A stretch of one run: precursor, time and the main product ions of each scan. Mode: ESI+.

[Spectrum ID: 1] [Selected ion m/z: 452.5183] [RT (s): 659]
# Product m/z,rel_int
452.515,100.0
284.331,13.7
300.324,12.6
282.317,7.8
328.367,3.4
228.274,3.0
338.375,2.8
200.242,2.8
109.105,2.2
290.004,2.2
366.405,2.1
162.067,1.9
144.173,1.7

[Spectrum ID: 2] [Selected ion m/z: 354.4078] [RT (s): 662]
# Product m/z,rel_int
354.408,100.0
300.324,24.2
301.329,1.8
282.317,1.6
310.339,1.2
338.379,0.5

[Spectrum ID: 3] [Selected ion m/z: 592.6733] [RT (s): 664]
# Product m/z,rel_int
592.673,100.0
590.661,3.3
356.389,1.7
284.332,1.2
340.394,1.2

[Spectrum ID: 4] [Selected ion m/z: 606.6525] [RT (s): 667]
# Product m/z,rel_int
606.656,100.0
352.392,13.0
267.268,11.0
323.327,7.4
296.334,6.9
356.397,6.0
604.673,5.5
326.382,5.1
276.280,4.8
588.596,4.2
604.632,3.7
282.311,3.6
355.375,3.5
284.298,3.4
604.404,3.2
354.366,2.8
123.051,2.7
300.317,2.6

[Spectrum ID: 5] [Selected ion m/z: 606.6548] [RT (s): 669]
# Product m/z,rel_int
606.654,100.0
284.334,9.0
340.400,6.4
590.657,6.1
267.269,5.1
352.391,4.9
298.316,4.8
356.384,4.7
338.374,4.6
296.332,4.2
336.361,4.1
326.378,3.8
604.664,3.6
328.372,3.6
323.326,3.2
268.261,3.1
284.299,3.0
300.327,2.9

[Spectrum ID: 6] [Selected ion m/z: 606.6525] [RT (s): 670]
# Product m/z,rel_int
606.657,100.0
296.332,15.1
352.395,14.0
604.661,8.0
267.271,7.5
590.654,6.5
323.330,4.8
97.110,3.5
123.119,3.1
284.302,3.1
284.344,3.0
377.285,3.0
297.332,2.9
354.377,2.8
301.328,2.5
604.608,2.5
300.296,2.5
353.389,2.4

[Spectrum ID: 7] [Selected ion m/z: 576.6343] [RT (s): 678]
# Product m/z,rel_int
270.315,100.0
324.360,72.3
267.271,66.1
300.332,63.8
326.378,62.7
296.301,53.1
282.283,52.0
560.566,46.3
256.320,45.8
508.143,39.6
284.346,38.4
574.627,38.4
268.302,37.3
562.643,33.9
132.140,33.3
179.073,32.8
574.493,32.8
223.163,32.2

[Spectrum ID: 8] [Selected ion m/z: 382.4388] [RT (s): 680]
# Product m/z,rel_int
382.438,100.0
380.425,22.1
333.666,10.7
107.976,7.4
185.014,5.7
235.140,5.2
164.985,5.1
323.171,4.9

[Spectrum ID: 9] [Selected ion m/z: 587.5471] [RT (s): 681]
# Product m/z,rel_int
587.545,100.0
284.328,2.8
334.936,2.4
585.577,2.1
148.126,2.1
289.263,1.9
584.590,1.9
167.981,1.7
255.273,1.7

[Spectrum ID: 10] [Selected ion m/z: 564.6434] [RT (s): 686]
# Product m/z,rel_int
564.642,100.0
310.309,23.3
282.278,21.6
327.337,4.8
311.311,4.7
309.326,4.6
299.304,4.5
281.294,4.1
283.283,3.6
328.353,1.6
562.629,1.2
300.305,1.2
312.364,0.9
284.328,0.8
312.312,0.7
256.301,0.6

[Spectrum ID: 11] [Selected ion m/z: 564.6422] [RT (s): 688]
# Product m/z,rel_int
564.642,100.0
282.279,13.7
310.310,13.5
281.294,2.7
283.282,2.5
327.338,2.4
311.311,2.1
299.306,2.0
309.326,1.8
562.629,1.6
284.333,1.3
328.355,1.0
256.297,0.9
312.362,0.7
300.317,0.6
312.315,0.6

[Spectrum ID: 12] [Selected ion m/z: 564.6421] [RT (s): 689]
# Product m/z,rel_int
564.643,100.0
282.278,11.0
310.308,7.2
311.313,2.0
283.282,1.7
309.321,1.7
562.625,1.5
299.311,1.3
327.337,1.2
328.356,1.1
284.326,1.0
312.365,0.6
340.390,0.6

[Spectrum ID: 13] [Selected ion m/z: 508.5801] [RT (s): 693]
# Product m/z,rel_int
508.581,100.0
356.388,34.7
357.390,6.0
338.377,2.4
256.300,1.6
284.330,1.2

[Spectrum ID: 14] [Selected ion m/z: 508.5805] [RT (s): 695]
# Product m/z,rel_int
508.580,100.0
356.388,31.5
357.391,6.5
338.380,3.8
256.299,3.0
284.331,2.7
339.380,1.0
506.555,1.0

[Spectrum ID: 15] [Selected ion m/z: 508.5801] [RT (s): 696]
# Product m/z,rel_int
508.580,100.0
356.388,32.6
357.390,6.4
256.301,5.0
338.379,3.6
284.330,2.8
257.295,0.7

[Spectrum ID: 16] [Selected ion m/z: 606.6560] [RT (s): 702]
# Product m/z,rel_int
606.655,100.0
352.392,16.2
296.332,10.8
323.334,8.4
590.658,6.2
604.671,4.6
267.260,4.3
244.270,3.7
265.254,3.6
95.095,3.1
255.120,3.1
311.158,3.1
324.336,3.0
106.969,2.9
294.314,2.8
194.236,2.6
339.387,2.6
336.364,2.5

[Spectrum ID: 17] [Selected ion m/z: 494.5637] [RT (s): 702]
# Product m/z,rel_int
494.562,100.0
300.325,94.7
296.329,12.5
492.559,12.5
352.364,12.2
240.275,11.5
283.328,11.3
280.301,10.1
301.332,10.0
244.271,8.1
160.178,8.0
492.528,7.9
353.209,6.7
453.248,6.4
339.397,6.1
452.334,5.8
135.120,5.7
216.227,5.6

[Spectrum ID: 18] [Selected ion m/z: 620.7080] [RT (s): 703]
# Product m/z,rel_int
620.711,100.0
540.005,38.0
300.321,26.4
477.995,20.4
282.282,11.3
168.004,8.9
351.961,8.7
331.954,7.1
618.681,7.1
282.321,6.9
558.018,6.9
604.646,6.8
195.108,6.0
455.988,5.9
541.016,5.8
290.923,5.7
175.162,5.6
284.334,5.6

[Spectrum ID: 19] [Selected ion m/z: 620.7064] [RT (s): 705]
# Product m/z,rel_int
620.708,100.0
300.324,37.0
540.011,26.0
475.997,13.1
618.695,11.2
477.986,10.6
558.018,10.1
282.312,9.6
540.999,7.6
604.633,7.4
271.930,7.3
351.967,6.7
301.329,6.0
546.061,5.9
352.390,5.7
413.963,5.7
331.956,5.5
99.052,5.3

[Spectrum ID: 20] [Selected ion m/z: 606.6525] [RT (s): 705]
# Product m/z,rel_int
606.658,100.0
352.388,14.7
267.269,13.4
296.334,11.9
604.640,9.6
356.388,6.6
323.331,6.4
284.331,5.1
282.317,4.6
297.332,4.2
590.666,3.7
590.624,3.2
109.106,2.8
603.449,2.8
588.649,2.5
179.171,2.5
370.371,2.4
473.321,2.4

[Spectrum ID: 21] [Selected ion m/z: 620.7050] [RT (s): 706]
# Product m/z,rel_int
620.705,100.0
540.012,20.2
477.990,18.4
300.330,12.1
455.998,9.6
558.026,8.5
373.969,8.0
284.335,6.8
375.954,6.5
618.682,6.2
282.276,5.8
475.998,5.2
246.921,4.3
261.059,4.1
135.976,3.9
415.982,3.9
301.325,3.6
538.011,3.6

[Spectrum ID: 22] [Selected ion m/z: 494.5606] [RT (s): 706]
# Product m/z,rel_int
494.562,100.0
300.330,35.8
301.330,16.4
240.267,11.6
336.805,9.8
268.300,8.8
282.312,7.6
242.244,7.1
410.438,7.1
354.370,6.3
181.083,6.0
441.218,5.9
350.377,5.6
352.353,5.5
397.802,5.5
286.301,5.4
478.510,5.2
370.373,5.0

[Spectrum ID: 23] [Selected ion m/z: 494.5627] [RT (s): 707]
# Product m/z,rel_int
494.563,100.0
300.324,37.7
268.296,8.8
336.810,6.8
352.353,6.5
301.324,6.1
492.547,5.9
240.269,5.0
324.328,4.9
254.286,4.7
212.236,4.5
342.345,4.4
366.395,4.3
109.069,4.2
340.390,4.1
191.084,3.9
243.256,3.9
242.284,3.6

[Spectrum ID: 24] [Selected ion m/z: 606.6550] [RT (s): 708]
# Product m/z,rel_int
606.653,100.0
296.330,18.6
352.395,16.5
604.665,9.3
604.643,7.8
267.265,7.3
284.327,6.6
590.658,5.2
323.332,5.1
300.326,4.8
270.319,3.3
123.120,3.3
327.336,3.2
353.396,2.9
268.270,2.9
328.358,2.8
340.393,2.4
591.655,2.3

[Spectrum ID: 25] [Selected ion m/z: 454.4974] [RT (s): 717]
# Product m/z,rel_int
300.324,100.0
452.516,79.4
301.329,28.0
338.375,9.7
328.356,5.5
282.320,4.1
216.237,3.9
363.234,2.7
427.179,2.6
254.289,2.4
352.397,2.4
394.231,2.2
272.302,2.1
257.303,2.1
367.409,2.1

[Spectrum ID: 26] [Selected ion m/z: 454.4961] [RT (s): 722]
# Product m/z,rel_int
300.325,100.0
452.516,34.9
301.329,22.4
282.313,8.8
283.314,2.6
310.347,2.4
338.375,2.4
284.333,2.1
300.265,2.1

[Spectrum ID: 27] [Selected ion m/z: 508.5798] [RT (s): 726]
# Product m/z,rel_int
508.580,100.0
356.387,10.7
284.331,2.5
256.300,2.5
357.392,1.8
338.377,1.0
506.566,0.8

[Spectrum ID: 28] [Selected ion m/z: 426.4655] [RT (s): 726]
# Product m/z,rel_int
338.379,100.0
356.387,82.2
272.295,75.1
424.488,42.1
426.461,23.0
300.325,20.2
339.375,19.8
340.389,15.9
357.398,14.8
273.299,14.5
254.288,12.6
301.327,9.5
184.207,9.2
240.266,8.4
356.350,6.1
285.332,6.0
170.192,5.4
296.329,5.3

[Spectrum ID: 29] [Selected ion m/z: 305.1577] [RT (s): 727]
# Product m/z,rel_int
305.157,100.0
230.073,4.3
303.141,3.8
160.868,3.7
247.134,3.3
212.233,3.2
303.249,3.1
245.134,3.0
303.316,3.0
213.235,2.9

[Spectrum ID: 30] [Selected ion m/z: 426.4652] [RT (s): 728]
# Product m/z,rel_int
338.378,100.0
356.388,74.2
424.484,53.8
272.295,44.2
339.383,29.7
300.329,26.0
426.471,15.5
357.393,15.0
340.398,12.3
282.314,9.5
273.294,6.3
328.359,5.8
257.124,5.6
184.205,5.4
254.276,5.3
341.399,5.0
172.206,4.6
200.237,4.6

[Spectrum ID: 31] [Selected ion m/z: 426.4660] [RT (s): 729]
# Product m/z,rel_int
424.486,100.0
338.379,80.1
356.389,57.7
339.381,33.6
300.322,25.2
357.391,23.6
426.468,20.6
273.295,18.3
272.295,16.6
240.264,5.8
301.338,5.7
340.391,5.6
310.354,5.5
131.015,5.0
358.398,4.9
259.066,4.7
341.390,4.6
254.296,4.5

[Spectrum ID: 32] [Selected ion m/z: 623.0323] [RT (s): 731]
# Product m/z,rel_int
540.007,100.0
623.033,91.8
477.990,42.2
558.015,34.1
475.990,22.7
455.988,22.0
620.705,16.9
331.953,16.9
393.965,16.6
413.975,14.4
415.975,11.6
541.014,10.7
351.957,7.5
289.944,6.9
395.968,6.9
353.949,6.7
457.988,6.3
291.938,5.4

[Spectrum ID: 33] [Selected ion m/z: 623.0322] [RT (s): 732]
# Product m/z,rel_int
623.031,100.0
540.004,90.5
477.992,42.0
393.971,27.4
558.018,26.4
475.992,24.2
415.969,17.3
455.986,15.6
331.951,12.8
541.014,11.7
351.961,11.5
413.980,11.5
457.981,10.2
620.692,9.2
289.943,7.5
539.950,7.1
290.927,7.0
226.948,6.6

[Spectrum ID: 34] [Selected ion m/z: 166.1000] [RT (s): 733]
# Product m/z,rel_int
124.091,100.0
148.092,28.8
125.087,22.4
166.099,11.8
123.086,11.2
164.106,5.6
108.080,4.9
123.063,4.9
126.083,4.6
118.973,4.1
108.047,4.0
124.997,3.7
109.036,3.6
107.065,3.5
151.068,3.2
149.089,3.2
151.123,2.9
122.043,2.9

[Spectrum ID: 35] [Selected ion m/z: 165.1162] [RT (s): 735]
# Product m/z,rel_int
124.090,100.0
163.100,37.9
107.067,33.7
148.088,26.1
125.085,13.3
123.098,11.9
122.077,11.8
147.097,11.7
146.077,10.7
149.092,8.6
132.071,7.8
126.129,7.1
130.068,6.5
123.081,5.5
108.059,5.3
121.088,4.9

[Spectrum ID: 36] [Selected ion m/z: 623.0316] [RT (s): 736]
# Product m/z,rel_int
540.006,100.0
623.031,97.8
477.987,48.0
558.017,26.8
475.997,24.3
393.970,18.7
331.950,17.8
455.986,16.2
413.969,14.0
351.959,12.2
226.951,11.6
415.975,11.0
216.925,10.1
541.010,9.0
373.965,7.9
291.939,7.8
287.947,6.7
248.978,6.6

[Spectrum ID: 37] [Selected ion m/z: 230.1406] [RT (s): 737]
# Product m/z,rel_int
230.141,100.0
148.090,62.6
124.091,52.2
107.066,24.2
149.083,21.4
189.114,18.0
172.087,7.9
190.117,7.0
173.083,6.7
131.068,3.9
125.098,3.6
150.085,3.5
114.953,2.6
97.104,2.5
104.055,2.4
106.069,2.4
213.113,2.0
105.043,2.0

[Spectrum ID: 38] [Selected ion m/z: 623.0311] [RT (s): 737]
# Product m/z,rel_int
623.032,100.0
540.007,86.1
558.015,41.3
477.988,41.2
393.968,26.2
475.994,24.3
455.987,20.2
226.953,17.2
413.974,15.6
415.969,14.3
351.956,12.3
541.003,12.2
331.956,10.3
457.978,9.8
216.926,9.1
289.941,7.6
373.962,7.2
267.941,5.4

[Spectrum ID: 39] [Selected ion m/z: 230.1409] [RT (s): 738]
# Product m/z,rel_int
230.141,100.0
124.090,45.5
148.089,26.2
107.066,17.7
149.084,16.6
189.116,12.1
172.089,7.5
118.973,3.8
108.069,3.3
110.051,2.9
190.109,2.6
150.085,2.4
126.099,2.1
213.116,2.1
173.079,1.9
131.055,1.8
228.087,1.7
132.075,1.6

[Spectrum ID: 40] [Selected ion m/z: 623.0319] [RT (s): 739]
# Product m/z,rel_int
540.004,100.0
623.032,80.8
558.015,33.9
477.987,31.1
393.971,23.9
455.987,20.7
475.994,19.5
413.977,15.1
415.974,14.2
541.010,10.7
331.953,10.6
457.982,8.5
351.960,7.4
226.953,7.3
289.942,6.8
245.937,5.9
269.935,5.5
291.941,5.3

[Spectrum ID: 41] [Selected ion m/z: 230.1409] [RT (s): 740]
# Product m/z,rel_int
230.142,100.0
124.091,42.6
148.090,33.8
107.065,30.7
149.084,22.2
189.117,14.7
125.095,8.5
190.112,6.6
172.090,6.1
118.976,3.4
108.066,3.0
197.081,2.5
173.070,2.0
212.089,2.0
157.065,1.8
96.011,1.8
136.951,1.8
189.009,1.8

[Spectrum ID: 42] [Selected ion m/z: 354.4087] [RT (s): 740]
# Product m/z,rel_int
354.411,100.0
230.140,78.3
148.086,20.4
231.143,14.5
124.093,13.2
311.288,6.8
254.135,6.5
276.880,5.9
173.996,5.9
132.995,5.2
121.974,5.0
97.106,4.7
293.176,4.5
268.893,4.4

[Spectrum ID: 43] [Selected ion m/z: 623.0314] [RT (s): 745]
# Product m/z,rel_int
540.006,100.0
623.033,92.3
477.990,40.9
558.016,32.1
393.970,23.6
455.988,21.9
475.992,21.0
413.978,13.4
415.972,13.3
541.006,12.7
331.952,10.1
351.958,8.2
353.957,6.5
289.944,6.0
457.978,5.4
478.987,5.4
290.927,4.7
395.967,4.3

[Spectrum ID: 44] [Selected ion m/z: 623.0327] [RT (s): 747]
# Product m/z,rel_int
623.033,100.0
540.006,91.9
477.990,36.4
558.016,32.7
475.992,20.7
393.971,19.2
455.988,16.7
413.977,14.3
415.972,13.8
541.009,11.9
331.953,10.7
351.959,8.8
353.955,6.4
457.983,5.9
289.944,5.6
478.990,5.2
395.966,4.7
291.937,4.1

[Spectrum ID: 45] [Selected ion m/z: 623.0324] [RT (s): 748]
# Product m/z,rel_int
623.032,100.0
540.006,97.4
477.990,35.2
558.017,34.1
475.993,22.2
393.970,19.5
455.988,18.6
541.010,13.5
413.976,13.0
415.972,13.0
331.955,10.0
351.960,7.4
457.982,6.2
289.946,5.6
395.966,4.9
353.955,4.8
559.019,4.3
478.992,4.0

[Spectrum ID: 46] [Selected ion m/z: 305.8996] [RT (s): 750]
# Product m/z,rel_int
226.896,100.0
215.900,19.9
172.868,16.6
224.901,15.3
254.886,13.5
190.878,12.1
225.903,10.8
198.904,10.7
282.884,10.1
221.890,9.4
227.894,9.1
276.892,8.9
253.880,8.7
221.917,8.5
280.891,8.2
170.875,8.1
178.946,7.6
131.980,7.5

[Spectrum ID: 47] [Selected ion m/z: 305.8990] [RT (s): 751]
# Product m/z,rel_int
226.895,100.0
172.867,20.5
224.899,19.0
215.900,17.2
225.905,13.8
202.871,13.6
253.908,11.5
254.888,10.0
214.902,9.6
190.877,9.3
217.887,8.4
200.871,7.7
236.882,7.4
274.910,7.3
249.906,7.2
221.919,6.6
282.886,6.6
125.075,6.3

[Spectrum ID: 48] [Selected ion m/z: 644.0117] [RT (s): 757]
# Product m/z,rel_int
644.014,100.0
602.018,20.7
214.916,13.2
622.034,10.9
470.262,8.5
521.521,8.3
313.384,7.9
231.902,7.5
617.982,7.5
540.019,7.1
274.924,6.6
495.831,6.6
536.889,6.3
283.884,6.2
268.957,6.1
286.929,5.9
289.009,5.9
365.011,5.9

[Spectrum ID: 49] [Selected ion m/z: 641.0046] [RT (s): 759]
# Product m/z,rel_int
602.029,100.0
539.997,23.0
603.018,19.1
622.016,18.0
266.912,15.2
622.050,14.9
538.015,14.2
606.522,13.9
465.199,13.2
587.178,12.5
502.003,12.0
315.152,11.3
540.443,11.3
490.275,10.7
250.940,10.6
232.931,10.4
362.848,10.4
562.024,10.1

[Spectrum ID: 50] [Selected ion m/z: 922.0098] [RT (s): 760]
# Product m/z,rel_int
922.013,100.0
622.034,35.1
705.994,13.6
250.938,12.3
789.983,11.3
736.278,8.6
726.347,6.8
478.011,5.9
512.858,5.9
618.081,5.8
637.945,5.8
873.040,5.8
670.362,5.6
430.864,5.5
282.895,5.4
458.855,5.4
698.723,5.4
682.651,5.3

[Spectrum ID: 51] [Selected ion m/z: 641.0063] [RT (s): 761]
# Product m/z,rel_int
602.019,100.0
540.027,16.8
603.031,15.7
289.925,15.0
250.940,14.8
582.010,13.6
622.022,12.6
194.945,12.1
507.051,10.4
163.152,10.1
434.777,10.0
562.005,10.0
272.941,9.4
550.310,9.2
222.944,9.1
537.739,8.9
469.756,8.3
583.319,8.2

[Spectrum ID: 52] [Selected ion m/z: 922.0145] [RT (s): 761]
# Product m/z,rel_int
922.011,100.0
622.036,26.6
250.939,6.3
287.877,5.9
305.246,5.2
895.903,5.1
383.029,5.0
285.057,4.6
644.019,4.6
705.930,4.2
884.169,4.1
443.742,4.0
626.711,4.0
267.097,3.7
621.356,3.7
713.954,3.7
737.255,3.7
248.898,3.7

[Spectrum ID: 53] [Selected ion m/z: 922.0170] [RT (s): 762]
# Product m/z,rel_int
922.014,100.0
622.023,21.9
500.699,6.3
779.134,6.3
748.238,5.8
793.756,5.7
664.355,5.4
289.935,4.7
705.978,4.6
133.064,4.4
163.007,4.4
531.289,4.4
640.497,4.4
602.007,3.8
374.858,3.5

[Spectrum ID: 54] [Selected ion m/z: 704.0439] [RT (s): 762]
# Product m/z,rel_int
644.008,100.0
602.024,25.5
645.013,18.6
622.033,16.3
603.021,12.9
520.001,10.5
475.364,8.8
250.936,8.7
540.004,7.9
527.162,7.8
273.950,7.7
629.781,7.1
569.275,6.9
354.837,6.6
575.426,6.5
584.844,6.5
605.157,6.3
156.884,6.0

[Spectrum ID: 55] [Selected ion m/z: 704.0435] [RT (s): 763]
# Product m/z,rel_int
644.011,100.0
645.008,20.5
602.028,19.2
622.017,11.2
685.979,7.4
623.049,7.1
519.964,6.6
538.014,6.6
340.878,6.5
454.214,6.3
333.914,6.1
540.008,6.1
419.819,6.0
545.060,5.8
158.069,5.7
538.695,5.5
603.039,5.5
501.135,5.2

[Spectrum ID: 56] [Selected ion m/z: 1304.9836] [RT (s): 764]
# Product m/z,rel_int
701.962,100.0
703.960,63.6
622.031,47.9
683.948,34.4
702.971,24.7
1304.979,21.9
705.976,18.3
701.899,11.6
623.034,10.8
713.964,9.6
711.949,7.8
711.974,7.6
950.595,7.4
685.959,7.1
709.311,6.3
1085.933,6.0
574.872,5.7
774.972,5.7

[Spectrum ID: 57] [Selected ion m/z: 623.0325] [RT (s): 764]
# Product m/z,rel_int
540.005,100.0
623.033,92.5
477.988,37.5
558.017,33.4
475.993,22.8
393.970,22.6
455.987,20.7
413.976,15.8
415.971,14.9
541.008,13.7
331.953,13.0
351.960,7.3
457.981,6.8
289.943,6.2
559.019,5.0
478.990,4.9
287.949,4.8
353.957,4.7

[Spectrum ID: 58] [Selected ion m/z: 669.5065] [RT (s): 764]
# Product m/z,rel_int
622.025,100.0
602.016,35.2
623.034,18.0
540.014,12.8
250.942,11.0
603.017,8.3
261.936,6.9
573.909,6.6
650.967,6.4
629.776,6.3
433.969,6.2
582.018,5.9
415.973,5.7
587.354,5.6
642.025,5.5
667.279,5.4
393.977,5.1
459.752,4.8

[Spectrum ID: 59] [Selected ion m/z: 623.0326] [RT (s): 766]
# Product m/z,rel_int
540.006,100.0
623.033,89.5
477.990,39.0
558.017,33.0
393.970,24.0
475.994,22.1
455.988,19.7
415.971,15.4
413.977,14.4
541.009,12.5
331.954,10.9
351.960,9.2
289.943,6.6
353.954,5.6
457.982,5.2
478.987,4.7
373.966,4.6
395.966,4.5

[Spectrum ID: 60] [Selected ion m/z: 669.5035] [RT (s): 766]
# Product m/z,rel_int
622.029,100.0
602.024,40.8
623.040,17.8
540.011,12.5
641.003,7.2
582.011,6.8
603.026,6.5
441.324,6.1
624.028,6.1
650.014,5.4
539.952,5.0
519.972,4.7
520.012,4.7
250.936,4.6
618.967,4.6
649.025,4.6
354.245,4.5
366.911,4.5

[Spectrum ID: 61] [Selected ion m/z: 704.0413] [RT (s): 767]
# Product m/z,rel_int
644.011,100.0
602.030,20.0
645.010,16.1
622.039,12.5
560.786,6.1
677.982,5.5
289.895,5.5
582.033,5.2
472.986,5.1
301.232,4.5
639.964,4.4
640.967,4.3
325.828,4.2
366.892,4.2
337.835,4.1
523.011,4.1
685.980,4.0
165.010,3.9

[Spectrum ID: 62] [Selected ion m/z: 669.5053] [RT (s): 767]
# Product m/z,rel_int
622.031,100.0
602.027,32.8
623.032,16.7
540.006,12.6
250.939,8.8
559.939,7.7
624.021,5.9
97.995,5.8
639.982,5.3
594.780,5.3
566.647,5.2
658.013,4.9
493.191,4.7
246.865,4.4
441.122,4.3
376.819,4.2
477.985,4.2
548.909,4.2

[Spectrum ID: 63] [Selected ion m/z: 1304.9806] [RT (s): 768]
# Product m/z,rel_int
701.963,100.0
622.030,42.7
703.958,28.4
683.938,18.7
1304.969,15.4
704.967,10.4
711.973,9.6
644.010,8.9
133.104,8.0
702.978,7.8
623.015,7.7
1192.527,7.7
944.287,7.5
772.983,6.7
284.935,6.4
966.146,6.4
579.801,6.3
724.971,6.1

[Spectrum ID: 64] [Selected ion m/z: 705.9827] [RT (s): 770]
# Product m/z,rel_int
644.016,100.0
602.016,39.0
705.987,29.2
622.032,12.2
645.010,8.6
537.999,6.2
493.180,6.0
354.905,5.4
501.215,5.4
539.994,5.4
631.659,5.4
548.176,5.2
406.873,5.1
377.013,5.0
639.040,5.0
256.908,4.9
265.939,4.9
585.308,4.9

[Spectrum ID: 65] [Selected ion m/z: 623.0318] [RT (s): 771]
# Product m/z,rel_int
540.006,100.0
623.033,94.9
477.989,37.8
558.017,32.8
475.993,25.2
393.970,23.5
455.987,21.5
413.976,16.3
415.973,14.2
541.010,11.8
331.952,10.7
351.961,9.2
457.983,6.1
478.992,5.8
373.963,4.9
289.943,4.9
290.929,4.7
269.939,4.6

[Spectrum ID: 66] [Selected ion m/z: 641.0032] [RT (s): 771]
# Product m/z,rel_int
602.025,100.0
582.014,13.8
622.037,11.0
540.005,9.4
601.961,8.5
603.041,8.2
641.000,8.2
603.011,7.7
455.979,6.7
423.742,6.3
604.054,5.6
234.189,5.3
228.910,4.8
405.044,4.6
631.036,4.5
519.992,4.5
532.407,4.3
194.962,4.2

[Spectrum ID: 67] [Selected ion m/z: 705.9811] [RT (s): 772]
# Product m/z,rel_int
644.014,100.0
705.988,42.9
602.025,36.7
622.023,27.0
685.975,15.5
645.008,10.2
646.023,8.9
690.616,8.8
643.000,8.3
623.021,7.8
137.101,7.7
542.411,7.4
477.988,6.7
603.017,6.5
171.046,6.4
550.680,5.9
631.122,5.8
666.291,5.8

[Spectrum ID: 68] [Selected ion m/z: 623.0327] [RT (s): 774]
# Product m/z,rel_int
540.006,100.0
623.033,89.6
477.989,38.9
558.016,32.4
393.970,21.9
475.993,21.9
455.986,19.3
413.977,16.6
415.972,12.9
541.007,10.5
331.954,10.4
351.960,8.8
457.985,5.7
289.944,5.7
478.986,5.1
287.947,4.6
353.956,4.5
559.020,4.5

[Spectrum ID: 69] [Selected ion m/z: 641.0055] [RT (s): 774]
# Product m/z,rel_int
602.023,100.0
641.001,16.9
603.028,15.0
540.007,8.4
637.982,7.0
622.020,6.5
517.997,6.1
593.327,4.8
582.022,4.7
475.997,4.6
405.839,3.5
562.021,3.5
551.386,3.1
306.923,3.1
424.812,3.0
507.123,2.9
619.979,2.9
602.977,2.9

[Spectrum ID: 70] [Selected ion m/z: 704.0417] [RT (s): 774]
# Product m/z,rel_int
644.011,100.0
602.019,35.1
622.037,17.7
645.018,13.7
685.972,10.1
603.051,8.1
677.977,8.1
582.016,7.6
698.004,6.8
601.901,6.4
660.990,6.2
658.661,5.9
341.018,5.6
478.978,5.5
529.194,5.4
548.768,5.3
679.960,5.3

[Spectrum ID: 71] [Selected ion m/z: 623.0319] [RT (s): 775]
# Product m/z,rel_int
540.006,100.0
623.031,90.3
477.989,37.3
558.017,30.5
393.970,21.4
475.993,19.2
455.987,18.3
413.976,13.7
415.971,13.5
331.953,11.8
541.009,9.4
289.943,6.6
351.960,6.2
457.981,5.6
353.956,5.1
395.966,4.6
287.947,4.5
291.938,4.3

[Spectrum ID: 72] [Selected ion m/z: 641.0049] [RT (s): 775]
# Product m/z,rel_int
602.024,100.0
603.030,16.9
640.998,15.3
622.019,6.6
540.001,4.4
581.994,3.6
517.999,3.1
543.007,2.9
576.920,2.8
312.939,2.5
501.126,2.4
266.911,2.3
354.936,2.3
373.968,2.3
466.767,2.2
522.012,2.2
563.175,2.2

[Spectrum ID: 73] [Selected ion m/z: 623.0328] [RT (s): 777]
# Product m/z,rel_int
540.006,100.0
623.033,90.7
477.989,38.0
558.015,35.2
393.970,23.9
475.993,23.3
455.987,22.1
413.975,15.2
415.972,14.6
541.009,13.4
331.953,12.0
351.959,9.1
457.982,7.3
289.943,7.3
329.956,5.1
287.949,5.1
395.968,5.1
333.948,5.0

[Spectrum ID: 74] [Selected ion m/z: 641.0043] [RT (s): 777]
# Product m/z,rel_int
602.026,100.0
641.003,22.0
603.021,10.6
582.013,8.3
540.016,6.6
604.029,4.5
601.950,4.1
248.992,3.9
517.993,3.7
518.069,3.7
562.017,3.5
333.006,3.4
497.368,3.0
386.951,2.8
363.933,2.8
462.859,2.8
524.695,2.7
622.020,2.7

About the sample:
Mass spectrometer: impact
Run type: blank
Dataset: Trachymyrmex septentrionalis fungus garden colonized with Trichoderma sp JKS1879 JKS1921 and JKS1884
